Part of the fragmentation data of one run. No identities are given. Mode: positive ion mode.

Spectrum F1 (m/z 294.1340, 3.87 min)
M/Z | rel_int
294.1339 | 43.5
276.1233 | 7.6
262.1077 | 100.0
234.1127 | 8.0
230.0813 | 4.5
202.0865 | 9.7
189.0787 | 4.6
188.0708 | 7.4
174.0914 | 4.9
160.0758 | 4.7

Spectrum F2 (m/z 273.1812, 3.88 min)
M/Z | rel_int
273.1816 | 11.0
241.1550 | 21.8
224.1286 | 7.3
206.1179 | 4.5
143.0705 | 3.5
131.1181 | 4.8
115.0755 | 5.3
114.0915 | 100.0
111.0442 | 10.0
96.0809 | 5.4

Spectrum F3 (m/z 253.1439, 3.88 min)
M/Z | rel_int
253.1424 | 100.0
235.1329 | 40.8
221.1301 | 4.4
207.1379 | 7.6
193.0495 | 4.3
189.0910 | 4.3
147.0807 | 4.5
115.0756 | 9.9
105.0702 | 4.1
82.0655 | 5.0

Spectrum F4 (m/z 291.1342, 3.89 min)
M/Z | rel_int
291.1340 | 100.0
273.1591 | 5.9
273.1225 | 9.6
263.1400 | 7.5
259.1081 | 21.2
246.1129 | 6.5
245.1297 | 28.4
202.1228 | 5.5
133.1013 | 10.4
124.0759 | 28.9

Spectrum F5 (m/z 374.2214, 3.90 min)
M/Z | rel_int
339.1074 | 4.1
321.1726 | 20.4
233.1206 | 15.5
191.0735 | 6.5
189.0944 | 32.9
147.0475 | 43.4
145.0682 | 100.0
121.0318 | 4.5
95.0161 | 59.2
77.0057 | 25.2

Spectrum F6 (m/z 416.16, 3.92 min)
M/Z | rel_int
399.1241 | 41.5
381.1567 | 47.4
381.1182 | 80.2
363.1455 | 51.6
363.1072 | 52.9
353.1241 | 43.0
335.1127 | 57.6
317.1390 | 37.0
289.1075 | 34.0
99.0443 | 100.0

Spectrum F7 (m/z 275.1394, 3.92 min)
M/Z | rel_int
275.1396 | 77.1
258.1130 | 32.8
257.1288 | 11.1
243.1133 | 22.3
230.1422 | 10.4
230.1183 | 15.5
229.1342 | 100.0
202.0866 | 10.6
138.0917 | 12.5
138.0553 | 16.7

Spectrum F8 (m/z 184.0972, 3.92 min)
M/Z | rel_int
184.0972 | 66.0
166.1229 | 6.9
166.0863 | 27.0
152.0708 | 4.1
142.0865 | 2.2
138.0916 | 26.3
124.0759 | 100.0
122.0967 | 5.7
110.0603 | 19.1
96.0809 | 4.9

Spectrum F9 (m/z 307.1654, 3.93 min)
M/Z | rel_int
307.1660 | 100.0
289.1544 | 18.7
289.1174 | 5.8
275.1395 | 12.5
275.1035 | 9.6
248.1286 | 38.5
233.1303 | 8.1
220.0974 | 7.6
188.0711 | 5.4
95.0494 | 5.3

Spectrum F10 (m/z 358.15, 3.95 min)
M/Z | rel_int
341.2176 | 34.9
323.1128 | 2.7
297.1910 | 2.7
253.1648 | 2.5
177.1124 | 15.9
147.1018 | 42.7
133.0861 | 55.5
103.0755 | 100.0
89.0599 | 75.9
87.0443 | 3.0

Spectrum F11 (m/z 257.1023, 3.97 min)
M/Z | rel_int
257.1019 | 51.4
225.0760 | 52.2
197.0811 | 64.7
183.0656 | 26.4
169.0499 | 29.1
155.0706 | 29.2
151.0394 | 35.6
141.0548 | 37.6
123.0443 | 100.0
81.0338 | 26.8

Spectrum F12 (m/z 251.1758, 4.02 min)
M/Z | rel_int
251.1758 | 100.0
234.1127 | 1.6
233.1654 | 59.3
205.1705 | 13.3
164.1311 | 1.9
163.1240 | 1.9
117.0549 | 5.2
101.0600 | 8.1
89.0600 | 1.7

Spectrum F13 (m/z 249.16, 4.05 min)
M/Z | rel_int
249.1601 | 100.0
231.1498 | 76.9
227.1042 | 3.4
216.1262 | 4.7
204.1024 | 2.1
203.1555 | 7.1
188.1308 | 2.4
161.0963 | 2.1
155.0706 | 3.0
149.0600 | 2.6

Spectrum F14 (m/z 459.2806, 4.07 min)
M/Z | rel_int
177.1127 | 12.2
133.0862 | 57.5
89.0600 | 100.0
87.0444 | 8.0

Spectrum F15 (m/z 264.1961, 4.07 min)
M/Z | rel_int
264.1963 | 100.0
246.1120 | 2.2
220.2066 | 3.3
167.1071 | 5.5
149.0964 | 6.4
124.1124 | 10.7
123.1170 | 3.1
121.1015 | 19.7
107.0858 | 6.7
98.0966 | 6.9

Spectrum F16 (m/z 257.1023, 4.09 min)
M/Z | rel_int
257.1023 | 47.0
225.0761 | 47.0
197.0812 | 54.8
169.0498 | 22.5
155.0705 | 24.0
151.0393 | 31.8
141.0548 | 30.4
123.0443 | 100.0
115.0392 | 21.9
81.0338 | 24.9

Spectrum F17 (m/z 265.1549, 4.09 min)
M/Z | rel_int
265.1551 | 24.0
248.1285 | 48.3
233.0927 | 10.7
206.0972 | 6.1
205.1352 | 6.3
205.1001 | 4.5
144.0657 | 11.3
122.0966 | 58.8
105.0701 | 100.0
84.0446 | 21.2

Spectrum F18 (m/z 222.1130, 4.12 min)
M/Z | rel_int
222.1131 | 100.0
205.0863 | 5.1
204.1386 | 9.2
204.1020 | 7.2
194.1179 | 69.3
190.1227 | 3.4
178.1229 | 8.1
177.0914 | 4.8
176.1069 | 6.7
148.0757 | 3.7

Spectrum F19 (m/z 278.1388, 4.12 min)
M/Z | rel_int
278.1389 | 44.1
260.1666 | 3.2
260.1273 | 7.6
260.0922 | 3.9
246.1127 | 100.0
228.1023 | 9.0
218.1172 | 3.8
215.0919 | 5.1
211.0968 | 3.6
139.0394 | 4.5

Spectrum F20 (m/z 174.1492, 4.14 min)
M/Z | rel_int
156.1387 | 21.8
139.1120 | 100.0
121.1014 | 70.7
111.1170 | 20.0
100.1123 | 23.5
97.1014 | 57.2
97.0651 | 24.3
95.0857 | 22.3
93.0701 | 35.8
81.0702 | 42.0

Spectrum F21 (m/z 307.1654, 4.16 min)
M/Z | rel_int
307.1654 | 100.0
289.1547 | 77.5
289.1199 | 5.0
275.1389 | 14.9
275.1038 | 2.4
265.1196 | 2.6
261.1605 | 8.4
257.1285 | 3.3
247.1072 | 3.4
229.1349 | 9.4

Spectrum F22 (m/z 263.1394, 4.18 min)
M/Z | rel_int
263.1397 | 84.1
246.1128 | 2.6
231.1135 | 10.8
214.0868 | 6.3
203.1184 | 100.0
190.1104 | 12.2
189.1031 | 10.9
188.1078 | 6.0
176.1074 | 6.4
175.0880 | 2.6

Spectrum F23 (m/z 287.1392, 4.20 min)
M/Z | rel_int
287.1393 | 55.5
270.1128 | 100.0
252.1023 | 25.1
243.1497 | 17.0
242.1181 | 19.7
226.1236 | 16.0
224.1076 | 26.3
198.1281 | 35.5
198.0918 | 8.9
114.0915 | 10.1

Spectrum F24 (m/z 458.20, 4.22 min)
M/Z | rel_int
458.1968 | 44.5
423.1707 | 44.5
423.1208 | 100.0
405.1632 | 60.9
405.1176 | 58.7
377.1210 | 65.6
363.1076 | 44.9
359.1507 | 53.0
345.0980 | 45.1
299.1281 | 44.5

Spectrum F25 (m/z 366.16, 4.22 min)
M/Z | rel_int
366.1546 | 100.0
349.1360 | 10.4
348.1452 | 9.8
334.1286 | 79.3
316.1183 | 60.2
302.1006 | 15.7
288.1235 | 23.4
274.1075 | 43.8
256.0974 | 5.2
242.0808 | 9.3

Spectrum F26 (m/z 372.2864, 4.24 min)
M/Z | rel_int
372.2868 | 100.0
355.2603 | 13.9
337.1289 | 10.2
319.1184 | 6.4
259.2019 | 25.9
242.1754 | 37.0
228.1599 | 7.0
227.1759 | 9.2
146.1177 | 12.9
114.0915 | 35.2

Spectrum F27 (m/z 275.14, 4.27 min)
M/Z | rel_int
275.1391 | 100.0
230.1179 | 31.4
229.0857 | 8.6
204.1387 | 13.6
201.0759 | 8.4
188.1078 | 10.6
187.1120 | 9.8
161.0963 | 10.3
159.1172 | 9.3
122.0603 | 17.1

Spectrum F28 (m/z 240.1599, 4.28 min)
M/Z | rel_int
240.1613 | 22.8
222.1492 | 86.1
222.1151 | 14.2
209.0640 | 16.6
208.0800 | 18.8
204.1387 | 100.0
145.1013 | 20.4
126.0917 | 13.4
96.0809 | 23.1
94.0652 | 15.5

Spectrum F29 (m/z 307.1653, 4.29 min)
M/Z | rel_int
307.1656 | 100.0
289.1548 | 49.3
289.1169 | 4.0
275.1394 | 21.8
275.1030 | 3.9
257.1288 | 5.0
243.1121 | 4.1
229.1365 | 4.4
87.0443 | 5.3
85.0286 | 4.1

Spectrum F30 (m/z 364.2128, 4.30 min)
M/Z | rel_int
364.2134 | 100.0
346.2029 | 5.8
332.1507 | 3.2
297.0980 | 2.4
218.1544 | 2.4
141.0548 | 4.0
119.0857 | 4.4
107.0858 | 3.0
100.0758 | 8.9
95.0494 | 3.1

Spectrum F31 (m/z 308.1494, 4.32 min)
M/Z | rel_int
308.1494 | 70.2
290.1389 | 100.0
276.1230 | 14.6
262.1441 | 10.9
258.1125 | 6.5
244.0973 | 3.0
230.1180 | 30.7
216.1022 | 3.5
202.1228 | 3.8
188.1071 | 2.6

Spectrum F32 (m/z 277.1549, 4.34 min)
M/Z | rel_int
277.1550 | 100.0
232.1337 | 89.6
204.1388 | 20.1
190.1230 | 20.9
189.1278 | 5.2
176.1439 | 5.0
161.1329 | 7.1
147.1170 | 7.5
130.0865 | 80.4
120.0810 | 30.8

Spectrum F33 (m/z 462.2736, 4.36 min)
M/Z | rel_int
409.2282 | 4.2
235.0992 | 6.8
191.0735 | 23.5
189.0940 | 11.4
165.0578 | 9.2
147.0475 | 100.0
145.0682 | 24.5
121.0317 | 6.8
95.0161 | 46.0
77.0057 | 18.2

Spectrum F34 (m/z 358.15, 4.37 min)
M/Z | rel_int
341.1245 | 63.3
326.1234 | 74.1
323.1499 | 58.2
323.1133 | 100.0
305.1389 | 41.5
305.1026 | 41.3
295.1183 | 49.7
277.1441 | 32.0
277.1077 | 52.3
263.0924 | 33.8

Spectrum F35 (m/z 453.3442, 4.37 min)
M/Z | rel_int
453.3445 | 100.0
435.3339 | 70.3
322.2493 | 37.9
228.1599 | 9.9
227.1760 | 5.8
226.1919 | 11.9
209.1653 | 40.1
114.0916 | 33.9
113.1075 | 7.2
96.0809 | 12.3

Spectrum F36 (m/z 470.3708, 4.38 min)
M/Z | rel_int
453.3445 | 100.0
435.3339 | 49.6
340.2604 | 3.5
322.2493 | 24.5
228.1599 | 5.5
227.1760 | 3.1
226.1918 | 6.2
209.1653 | 20.9
114.0916 | 15.8
96.0809 | 5.3

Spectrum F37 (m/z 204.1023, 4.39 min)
M/Z | rel_int
204.1023 | 55.3
187.0857 | 3.7
173.0838 | 2.5
158.0603 | 2.7
130.0654 | 100.0
75.0444 | 18.5

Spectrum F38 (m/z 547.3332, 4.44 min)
M/Z | rel_int
447.3497 | 2.8
177.1126 | 13.4
133.0862 | 65.6
131.0708 | 3.5
89.0600 | 100.0
87.0444 | 12.3

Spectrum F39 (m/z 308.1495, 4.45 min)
M/Z | rel_int
308.1496 | 100.0
290.1743 | 4.7
290.1390 | 53.0
276.1233 | 43.3
258.1122 | 5.0
230.1180 | 16.2
202.0863 | 4.6
167.0706 | 4.7
143.0707 | 7.8
99.0806 | 8.1

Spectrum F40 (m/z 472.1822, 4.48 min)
M/Z | rel_int
455.1548 | 54.4
437.1417 | 100.0
423.1304 | 50.8
419.1281 | 90.8
405.1156 | 49.4
391.1411 | 73.7
377.1242 | 56.7
373.1284 | 50.6
359.1136 | 63.5
313.1068 | 49.8

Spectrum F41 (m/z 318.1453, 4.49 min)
M/Z | rel_int
318.1451 | 93.3
300.1339 | 7.2
286.1188 | 100.0
268.1084 | 2.4
218.0929 | 9.8
193.0849 | 2.9
176.0706 | 2.9
101.0599 | 17.4

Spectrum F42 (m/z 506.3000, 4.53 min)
M/Z | rel_int
453.2542 | 3.8
235.0996 | 6.4
191.0738 | 26.7
189.0944 | 10.3
165.0581 | 8.9
147.0475 | 100.0
145.0683 | 20.7
121.0319 | 6.9
95.0161 | 46.7
77.0057 | 16.7

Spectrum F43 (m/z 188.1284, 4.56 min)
M/Z | rel_int
174.1128 | 44.4
170.1178 | 14.5
157.0862 | 22.4
156.1023 | 98.3
139.0756 | 100.0
138.0916 | 16.7
128.1072 | 53.6
111.0806 | 66.4
86.0966 | 33.8
83.0858 | 65.5

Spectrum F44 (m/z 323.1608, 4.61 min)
M/Z | rel_int
323.1587 | 16.0
306.1333 | 9.0
291.1342 | 7.2
180.1023 | 64.7
171.0658 | 14.7
121.0650 | 9.1
120.0811 | 100.0
113.0236 | 7.9
103.0392 | 8.5
84.0447 | 19.3

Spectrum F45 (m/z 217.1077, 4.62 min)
M/Z | rel_int
217.1074 | 68.1
199.0966 | 12.3
173.0813 | 88.5
155.0705 | 100.0
129.0549 | 20.8
121.0650 | 8.3
111.0443 | 68.2
101.0600 | 15.0
89.0599 | 10.5
83.0494 | 17.1

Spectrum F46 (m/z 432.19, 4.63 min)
M/Z | rel_int
397.1519 | 100.0
379.1395 | 96.4
365.1238 | 76.3
351.1452 | 62.0
347.1129 | 56.0
337.1293 | 74.6
333.1340 | 59.2
319.1183 | 88.7
301.1077 | 63.5
291.1234 | 55.5

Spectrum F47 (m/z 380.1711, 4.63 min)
M/Z | rel_int
380.1702 | 57.5
363.1457 | 2.2
362.1622 | 2.1
362.1246 | 2.8
348.1454 | 22.2
316.1185 | 100.0
288.1234 | 21.6
274.1077 | 45.7

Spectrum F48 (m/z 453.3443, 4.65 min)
M/Z | rel_int
453.3443 | 100.0
435.3337 | 34.3
336.2285 | 9.1
326.2803 | 4.9
226.1919 | 10.1
210.1492 | 23.7
209.1652 | 28.6
182.1542 | 8.1
139.0867 | 3.4
100.1122 | 27.3

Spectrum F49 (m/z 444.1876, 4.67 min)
M/Z | rel_int
409.1518 | 100.0
391.1384 | 78.8
377.1242 | 51.8
363.1444 | 68.8
349.1293 | 49.0
331.1181 | 59.5
313.1075 | 41.2
303.1229 | 46.4
285.1125 | 40.6
99.0443 | 68.0

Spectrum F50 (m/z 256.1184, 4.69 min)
M/Z | rel_int
256.1181 | 6.3
238.1441 | 3.0
224.0923 | 100.0
196.0972 | 22.3
192.0659 | 38.3
168.1022 | 3.0
164.0709 | 11.6
150.0552 | 2.2
136.0760 | 5.9
122.0603 | 3.5

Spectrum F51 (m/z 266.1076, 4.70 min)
M/Z | rel_int
266.1073 | 63.5
248.0968 | 15.4
231.0704 | 7.3
194.0496 | 2.1
182.0499 | 100.0
134.0463 | 3.0

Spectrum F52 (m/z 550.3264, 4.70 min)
M/Z | rel_int
235.0987 | 11.3
191.0738 | 30.2
189.0944 | 11.6
165.0577 | 11.0
147.0474 | 100.0
145.0682 | 24.8
121.0319 | 11.1
95.0161 | 56.5
89.0599 | 3.4
77.0057 | 20.2

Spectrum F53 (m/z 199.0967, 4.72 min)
M/Z | rel_int
163.0757 | 26.2
141.0548 | 29.3
139.0757 | 22.0
121.1014 | 34.2
111.0443 | 27.9
109.0651 | 43.5
107.0858 | 40.5
97.0650 | 100.0
93.0701 | 21.5
83.0858 | 30.8

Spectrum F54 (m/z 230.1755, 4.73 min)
M/Z | rel_int
230.1754 | 35.7
174.1127 | 100.0
130.1228 | 32.9
112.1122 | 28.8
84.0810 | 2.3

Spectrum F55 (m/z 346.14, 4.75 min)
M/Z | rel_int
346.1386 | 3.6
328.1295 | 100.0
311.1125 | 4.2
300.1343 | 49.4
296.1031 | 11.8
286.1193 | 3.3
251.0920 | 2.8
193.0852 | 4.1
160.0520 | 2.8
128.0708 | 13.7

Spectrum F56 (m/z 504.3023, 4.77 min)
M/Z | rel_int
487.2753 | 3.7
177.1125 | 7.5
161.0812 | 11.2
133.0862 | 24.9
117.0548 | 100.0
89.0599 | 35.5
87.0443 | 3.8

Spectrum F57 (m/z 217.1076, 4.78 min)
M/Z | rel_int
217.1072 | 60.4
199.0966 | 10.3
173.0812 | 83.2
155.0706 | 100.0
142.1229 | 11.3
129.0549 | 17.7
111.0443 | 59.9
101.0599 | 13.4
85.0399 | 10.1
83.0494 | 17.0

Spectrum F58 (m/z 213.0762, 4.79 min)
M/Z | rel_int
195.1018 | 4.9
171.0654 | 14.1
153.0901 | 4.0
153.0549 | 100.0
135.0806 | 4.3
125.0599 | 78.4
107.0858 | 4.2
97.0650 | 29.5
93.0337 | 36.4
79.0545 | 6.0

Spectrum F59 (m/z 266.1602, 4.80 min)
M/Z | rel_int
248.1283 | 21.7
217.1077 | 100.0
187.0969 | 58.1
173.0813 | 34.2
161.0812 | 62.9
155.0706 | 33.5
143.0706 | 68.0
129.0549 | 25.9
115.0756 | 52.0
111.0443 | 85.0

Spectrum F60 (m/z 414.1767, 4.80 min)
M/Z | rel_int
397.1495 | 49.2
379.1395 | 100.0
361.1286 | 54.4
351.1447 | 43.0
347.1136 | 35.3
333.1339 | 59.3
319.1184 | 40.7
315.1229 | 32.6
301.1074 | 36.2
287.1279 | 33.1

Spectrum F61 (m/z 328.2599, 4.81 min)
M/Z | rel_int
328.2598 | 20.4
300.1344 | 18.2
296.1102 | 9.2
244.2024 | 8.3
228.1599 | 4.9
227.1759 | 14.4
226.1919 | 3.4
131.1181 | 7.8
128.0708 | 4.6
114.0916 | 100.0

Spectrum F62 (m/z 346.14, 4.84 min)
M/Z | rel_int
329.1228 | 9.6
328.1296 | 100.0
311.1128 | 17.5
300.1346 | 45.2
296.1038 | 10.8
283.1190 | 10.0
279.0869 | 9.6
265.1075 | 11.7
251.0916 | 11.7
128.0709 | 14.2

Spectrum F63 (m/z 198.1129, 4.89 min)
M/Z | rel_int
198.1126 | 49.3
180.1104 | 2.2
170.1180 | 2.4
166.0866 | 15.3
138.0916 | 21.9
124.0760 | 100.0
110.0603 | 11.5
96.0810 | 4.2

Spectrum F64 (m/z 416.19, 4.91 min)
M/Z | rel_int
381.1558 | 100.0
381.1176 | 58.9
367.1424 | 48.9
363.1451 | 94.9
349.1295 | 65.7
335.1498 | 69.1
321.1346 | 50.9
303.1229 | 74.5
275.1283 | 61.0
103.0756 | 77.0

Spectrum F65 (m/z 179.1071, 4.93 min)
M/Z | rel_int
179.1069 | 100.0
161.0965 | 22.0
151.0760 | 4.9
133.1015 | 41.6
121.0651 | 5.0
119.0858 | 10.7
107.0858 | 22.0
105.0701 | 12.3
93.0701 | 8.9
91.0545 | 6.4

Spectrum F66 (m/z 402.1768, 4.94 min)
M/Z | rel_int
367.1393 | 100.0
353.1239 | 45.8
349.1291 | 79.1
339.1445 | 46.3
335.1131 | 62.0
321.1339 | 67.1
307.1182 | 61.2
303.1230 | 42.3
289.1076 | 57.9
261.1131 | 45.1

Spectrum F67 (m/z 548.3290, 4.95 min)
M/Z | rel_int
531.3018 | 3.1
177.1127 | 7.2
161.0813 | 11.1
133.0863 | 25.3
117.0549 | 100.0
89.0600 | 37.6
87.0444 | 5.2

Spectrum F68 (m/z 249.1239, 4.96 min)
M/Z | rel_int
249.1248 | 11.3
232.0974 | 17.6
204.1024 | 100.0
190.0867 | 72.5
176.1075 | 2.0
162.0917 | 2.5

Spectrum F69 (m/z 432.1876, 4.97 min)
M/Z | rel_int
397.1524 | 92.7
379.1382 | 100.0
365.1239 | 81.6
351.1453 | 73.5
337.1291 | 79.2
333.1343 | 52.1
319.1183 | 84.5
291.1230 | 66.8
277.1075 | 53.5
259.0972 | 56.0

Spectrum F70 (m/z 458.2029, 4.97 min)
M/Z | rel_int
423.1731 | 100.0
405.1569 | 91.5
391.1441 | 74.2
377.1646 | 69.5
377.1189 | 57.5
373.1294 | 61.2
363.1460 | 57.1
359.1500 | 70.4
345.1342 | 84.1
327.1235 | 58.4

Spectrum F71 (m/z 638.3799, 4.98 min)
M/Z | rel_int
235.1008 | 12.5
191.0737 | 29.2
189.0948 | 9.3
165.0578 | 9.9
147.0476 | 100.0
145.0681 | 22.2
121.0320 | 9.5
95.0162 | 60.6
89.0598 | 5.5
77.0057 | 19.9

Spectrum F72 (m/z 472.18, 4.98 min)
M/Z | rel_int
455.1495 | 51.3
437.1357 | 100.0
419.1808 | 56.6
419.1322 | 53.8
405.1141 | 58.8
391.1352 | 51.0
377.1223 | 63.7
359.1116 | 67.5
331.1174 | 54.2
164.0706 | 56.4

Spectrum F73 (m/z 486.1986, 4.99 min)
M/Z | rel_int
451.1618 | 100.0
437.1465 | 53.9
433.1465 | 75.2
419.1333 | 70.3
405.1576 | 63.3
391.1411 | 55.6
387.1460 | 55.7
373.1299 | 72.9
359.1133 | 48.6
345.1359 | 71.3

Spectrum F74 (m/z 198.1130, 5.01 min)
M/Z | rel_int
198.1128 | 42.4
166.0866 | 13.3
138.0916 | 19.8
124.0760 | 100.0

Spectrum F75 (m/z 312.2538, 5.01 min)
M/Z | rel_int
312.2514 | 24.5
295.1173 | 5.9
294.2429 | 49.9
294.1341 | 6.7
280.1177 | 7.3
277.1068 | 5.5
276.2325 | 54.5
234.1124 | 4.6
186.1492 | 100.0
168.1386 | 18.3

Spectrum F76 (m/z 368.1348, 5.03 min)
M/Z | rel_int
368.1349 | 37.1
351.1452 | 14.6
336.1084 | 100.0
333.1336 | 14.2
318.0981 | 64.8
308.1136 | 31.0
292.1186 | 18.9
262.1078 | 44.6
246.1129 | 19.8
204.1022 | 16.8

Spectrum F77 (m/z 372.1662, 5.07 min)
M/Z | rel_int
355.1390 | 59.7
337.1655 | 47.4
337.1284 | 100.0
323.1129 | 39.2
319.1547 | 42.2
319.1180 | 45.1
309.1337 | 50.2
305.1020 | 35.5
291.1234 | 53.2
277.1073 | 43.1

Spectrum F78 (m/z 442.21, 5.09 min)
M/Z | rel_int
407.1807 | 85.7
407.1248 | 100.0
393.1129 | 58.5
389.1642 | 80.9
379.1368 | 58.1
361.1287 | 76.5
347.1126 | 59.9
329.1392 | 62.6
301.1074 | 60.4
184.0736 | 63.4

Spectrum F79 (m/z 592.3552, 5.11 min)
M/Z | rel_int
575.3292 | 2.2
177.1126 | 8.3
161.0813 | 11.3
133.0862 | 25.1
131.0708 | 2.0
117.0549 | 100.0
89.0600 | 38.8
87.0443 | 6.5

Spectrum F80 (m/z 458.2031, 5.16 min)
M/Z | rel_int
423.1714 | 100.0
405.1553 | 79.2
391.1424 | 61.3
377.1644 | 58.3
373.1287 | 53.6
363.1463 | 62.0
359.1498 | 51.1
345.1342 | 81.1
317.1387 | 53.3
299.1281 | 56.9

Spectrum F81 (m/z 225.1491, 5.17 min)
M/Z | rel_int
225.1487 | 30.6
207.1384 | 89.0
183.1384 | 21.7
167.1070 | 25.7
123.1170 | 63.8
123.0807 | 20.0
109.0651 | 15.6
107.0857 | 23.3
99.0443 | 53.4
85.0287 | 100.0

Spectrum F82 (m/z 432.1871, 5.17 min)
M/Z | rel_int
397.1497 | 100.0
383.1331 | 59.2
379.1381 | 87.2
365.1236 | 81.1
351.1446 | 66.7
347.1129 | 55.7
337.1284 | 74.0
333.1340 | 59.5
319.1179 | 81.2
273.1127 | 51.6

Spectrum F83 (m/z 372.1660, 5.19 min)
M/Z | rel_int
355.1394 | 58.2
337.1653 | 44.6
337.1285 | 100.0
323.1132 | 42.7
319.1545 | 35.6
319.1176 | 46.2
309.1336 | 53.0
291.1232 | 53.6
277.1074 | 56.9
259.0971 | 36.7

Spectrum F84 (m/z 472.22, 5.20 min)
M/Z | rel_int
437.1432 | 100.0
419.1800 | 62.7
405.1654 | 61.9
405.1091 | 69.9
377.1202 | 65.9
359.1507 | 70.2
359.1127 | 80.4
331.1183 | 63.9
299.1280 | 61.4
285.1130 | 62.0

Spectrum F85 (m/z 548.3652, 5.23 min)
M/Z | rel_int
531.3387 | 26.4
239.1495 | 6.8
187.1333 | 10.9
177.1127 | 21.6
143.1071 | 14.8
133.0862 | 73.3
99.0807 | 31.2
89.0600 | 100.0
87.0443 | 15.3
81.0703 | 12.6

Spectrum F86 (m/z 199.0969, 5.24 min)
M/Z | rel_int
185.0812 | 36.0
167.0706 | 60.6
149.0600 | 19.0
139.0756 | 100.0
123.0806 | 21.3
121.1013 | 10.5
121.0650 | 52.0
111.0807 | 21.3
95.0857 | 16.5
93.0701 | 26.7

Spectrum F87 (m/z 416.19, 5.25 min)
M/Z | rel_int
381.1553 | 100.0
367.1399 | 57.8
363.1447 | 76.1
349.1292 | 63.4
335.1496 | 69.1
331.1183 | 52.5
321.1341 | 67.6
303.1230 | 76.0
289.1077 | 49.4
275.1283 | 46.8

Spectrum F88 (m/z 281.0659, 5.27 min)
M/Z | rel_int
281.0665 | 59.9
263.1291 | 7.9
249.0400 | 55.7
236.1286 | 10.7
221.0452 | 100.0
217.1227 | 8.4
217.0139 | 18.8
203.1070 | 7.6
189.0188 | 14.0
163.0394 | 10.0

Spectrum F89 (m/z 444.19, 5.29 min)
M/Z | rel_int
409.1471 | 60.4
395.1332 | 33.2
391.1348 | 42.3
381.1581 | 26.6
377.1213 | 39.8
363.1448 | 44.6
349.1291 | 43.9
345.1342 | 26.0
331.1180 | 38.6
117.0549 | 100.0

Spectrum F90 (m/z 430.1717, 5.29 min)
M/Z | rel_int
395.1718 | 63.1
395.1338 | 100.0
381.1138 | 58.4
377.1606 | 70.1
363.1451 | 57.3
363.1072 | 53.0
349.1286 | 67.8
335.1128 | 72.7
317.1391 | 62.2
289.1078 | 58.4

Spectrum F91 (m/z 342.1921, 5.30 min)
M/Z | rel_int
325.1289 | 39.4
310.1654 | 44.2
310.1289 | 38.9
307.1179 | 33.6
193.1227 | 91.6
192.1387 | 62.3
175.1121 | 85.1
165.1278 | 43.5
115.0392 | 100.0
109.0651 | 38.3

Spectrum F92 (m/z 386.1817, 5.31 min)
M/Z | rel_int
369.1559 | 52.8
351.1445 | 100.0
337.1288 | 38.0
333.1335 | 53.5
323.1490 | 34.4
319.1184 | 41.5
305.1383 | 56.5
291.1230 | 55.7
273.1125 | 33.8
245.1178 | 40.8

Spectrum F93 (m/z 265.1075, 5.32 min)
M/Z | rel_int
265.1080 | 27.2
247.1320 | 5.2
233.0941 | 13.5
207.0657 | 29.8
205.1226 | 5.5
205.0849 | 5.2
189.0550 | 4.8
161.0603 | 4.8
159.0809 | 4.7
149.0237 | 100.0

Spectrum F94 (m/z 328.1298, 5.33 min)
M/Z | rel_int
328.1297 | 100.0
300.1345 | 87.6
296.1034 | 25.5
232.1088 | 6.9
201.0665 | 4.4
193.0851 | 8.4
160.0522 | 7.1
138.0666 | 5.0
128.0709 | 21.3
114.0552 | 3.6

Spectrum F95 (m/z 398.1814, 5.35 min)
M/Z | rel_int
398.1829 | 28.7
381.1543 | 65.9
363.1449 | 100.0
349.1304 | 28.2
345.1709 | 33.1
345.1339 | 42.4
335.1494 | 43.9
317.1389 | 47.2
303.1230 | 34.2
285.1127 | 28.4

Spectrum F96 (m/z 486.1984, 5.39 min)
M/Z | rel_int
486.1971 | 71.1
451.1536 | 100.0
437.1407 | 58.7
433.1402 | 67.8
423.1666 | 47.2
419.1316 | 59.6
405.1550 | 59.2
391.1381 | 64.2
373.1281 | 71.7
313.1069 | 56.1

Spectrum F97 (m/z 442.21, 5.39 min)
M/Z | rel_int
407.1716 | 100.0
407.1325 | 67.3
389.1615 | 67.9
375.1465 | 53.3
361.1658 | 59.6
361.1287 | 48.7
347.1502 | 49.4
347.1129 | 52.3
343.1549 | 49.0
329.1391 | 62.0

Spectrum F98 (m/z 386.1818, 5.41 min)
M/Z | rel_int
369.1554 | 49.7
351.1444 | 100.0
337.1289 | 40.7
333.1335 | 49.0
323.1495 | 36.5
319.1181 | 41.7
305.1385 | 47.5
291.1231 | 46.3
273.1125 | 40.7
245.1178 | 34.5

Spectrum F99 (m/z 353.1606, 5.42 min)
M/Z | rel_int
353.1613 | 100.0
335.1497 | 72.6
317.1391 | 55.6
289.1443 | 68.9
275.1287 | 69.0
257.1178 | 57.9
229.1227 | 55.6
215.1074 | 51.3
201.0917 | 50.5
187.1120 | 52.0

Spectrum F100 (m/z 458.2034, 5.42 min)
M/Z | rel_int
423.1694 | 100.0
409.1549 | 57.0
405.1529 | 81.6
391.1404 | 78.8
377.1625 | 55.3
373.1288 | 67.0
363.1450 | 78.5
345.1340 | 77.3
317.1387 | 51.1
117.0548 | 67.9

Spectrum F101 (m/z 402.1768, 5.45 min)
M/Z | rel_int
367.1394 | 100.0
353.1240 | 69.1
349.1660 | 43.8
349.1287 | 52.3
339.1440 | 51.6
335.1132 | 77.5
321.1336 | 64.2
307.1180 | 87.6
289.1077 | 61.0
261.1128 | 53.5

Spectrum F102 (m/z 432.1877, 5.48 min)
M/Z | rel_int
414.2310 | 100.0
397.1475 | 89.4
383.1328 | 67.9
379.1382 | 67.4
365.1231 | 82.8
351.1448 | 63.8
347.1122 | 62.5
337.1283 | 89.8
319.1182 | 74.7
291.1231 | 59.6

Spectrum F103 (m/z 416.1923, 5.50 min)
M/Z | rel_int
381.1550 | 67.8
367.1396 | 44.4
363.1446 | 46.5
349.1291 | 44.8
335.1495 | 40.8
321.1342 | 48.8
303.1228 | 48.3
133.0862 | 100.0
115.0757 | 79.4
89.0599 | 68.0

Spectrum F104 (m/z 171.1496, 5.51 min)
M/Z | rel_int
171.1495 | 100.0
89.0711 | 76.6
83.0858 | 13.2

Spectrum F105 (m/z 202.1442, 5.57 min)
M/Z | rel_int
170.1178 | 100.0
153.0913 | 21.2
152.1073 | 9.6
142.1230 | 13.5
135.0806 | 25.9
125.0963 | 50.7
124.1123 | 9.8
107.0857 | 28.5
97.1014 | 34.6
83.0858 | 10.6

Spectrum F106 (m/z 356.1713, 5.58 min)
M/Z | rel_int
356.1661 | 76.4
339.1435 | 38.2
324.1447 | 100.0
321.1335 | 47.3
293.1386 | 20.8
275.1281 | 20.8
264.1230 | 17.9
202.0978 | 23.5
190.0864 | 36.9
130.0653 | 32.6

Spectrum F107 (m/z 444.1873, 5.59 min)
M/Z | rel_int
409.1446 | 93.0
395.1307 | 67.7
391.1385 | 68.9
377.1236 | 81.2
363.1445 | 55.1
349.1284 | 86.4
331.1180 | 74.3
117.0548 | 96.0
104.1072 | 100.0
89.0599 | 60.9

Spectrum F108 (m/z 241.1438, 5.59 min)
M/Z | rel_int
241.1425 | 37.9
223.1332 | 61.7
205.1228 | 72.4
181.1224 | 52.6
163.1121 | 78.1
159.1172 | 38.5
125.0963 | 81.4
123.0807 | 40.1
121.1014 | 37.5
107.0857 | 100.0

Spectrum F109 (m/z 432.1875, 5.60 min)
M/Z | rel_int
397.1486 | 100.0
383.1344 | 73.6
379.1367 | 70.7
365.1236 | 89.6
337.1288 | 97.8
319.1181 | 92.5
305.1020 | 67.3
291.1230 | 76.2
277.1075 | 65.3
259.0971 | 67.8

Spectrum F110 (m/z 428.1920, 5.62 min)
M/Z | rel_int
411.1654 | 52.9
393.1549 | 100.0
379.1396 | 63.4
375.1444 | 64.0
365.1603 | 47.5
361.1290 | 50.9
347.1497 | 58.0
333.1337 | 56.9
315.1229 | 52.6
287.1279 | 40.5

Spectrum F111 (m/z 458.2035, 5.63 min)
M/Z | rel_int
423.1673 | 100.0
409.1525 | 66.2
405.1512 | 58.3
391.1397 | 90.0
377.1602 | 68.4
373.1284 | 61.5
363.1446 | 72.7
345.1337 | 67.3
117.0549 | 70.0
99.0442 | 59.2

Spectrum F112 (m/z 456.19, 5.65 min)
M/Z | rel_int
439.1549 | 60.6
421.2008 | 78.7
421.1516 | 100.0
407.1293 | 64.1
393.1539 | 67.9
389.1185 | 63.3
375.1421 | 63.3
361.1274 | 76.7
343.1202 | 62.2
315.1246 | 71.2

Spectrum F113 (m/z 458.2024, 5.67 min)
M/Z | rel_int
423.1678 | 100.0
409.1526 | 65.9
405.1530 | 66.3
391.1396 | 76.6
377.1606 | 58.2
373.1286 | 55.7
363.1448 | 75.3
345.1339 | 86.8
331.1183 | 52.6
257.1178 | 49.1

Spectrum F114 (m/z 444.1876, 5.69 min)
M/Z | rel_int
409.1449 | 96.7
395.1313 | 57.4
391.1385 | 58.1
377.1206 | 68.6
363.1447 | 61.6
349.1288 | 82.5
331.1180 | 71.0
303.1228 | 56.5
133.0863 | 66.7
89.0599 | 100.0

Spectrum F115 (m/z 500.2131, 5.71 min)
M/Z | rel_int
465.1782 | 100.0
451.1651 | 53.3
447.3449 | 46.1
447.1614 | 51.2
437.1914 | 48.6
419.1739 | 52.3
415.1346 | 48.9
405.1574 | 80.2
387.1421 | 62.3
373.1284 | 54.2

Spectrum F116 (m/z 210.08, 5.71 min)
M/Z | rel_int
210.0766 | 50.0
196.0609 | 41.7
192.1373 | 2.4
154.0502 | 100.0

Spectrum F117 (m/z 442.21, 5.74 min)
M/Z | rel_int
407.1753 | 100.0
393.1604 | 55.0
389.1605 | 64.2
375.1453 | 61.6
361.1657 | 58.5
347.1498 | 57.7
347.1124 | 44.5
329.1389 | 64.6
301.1438 | 46.2
283.1331 | 40.9

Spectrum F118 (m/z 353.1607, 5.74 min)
M/Z | rel_int
353.1600 | 100.0
335.1501 | 70.1
317.1392 | 48.4
289.1443 | 64.4
275.1284 | 67.7
261.1119 | 68.6
257.1173 | 56.2
229.1227 | 56.1
215.1072 | 69.9
187.1118 | 50.2

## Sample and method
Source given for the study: environmental samples
Instrument: Q Exactive
Extract: solid-phase extraction (PPL)
Setting: coral reef, Moorea
Material: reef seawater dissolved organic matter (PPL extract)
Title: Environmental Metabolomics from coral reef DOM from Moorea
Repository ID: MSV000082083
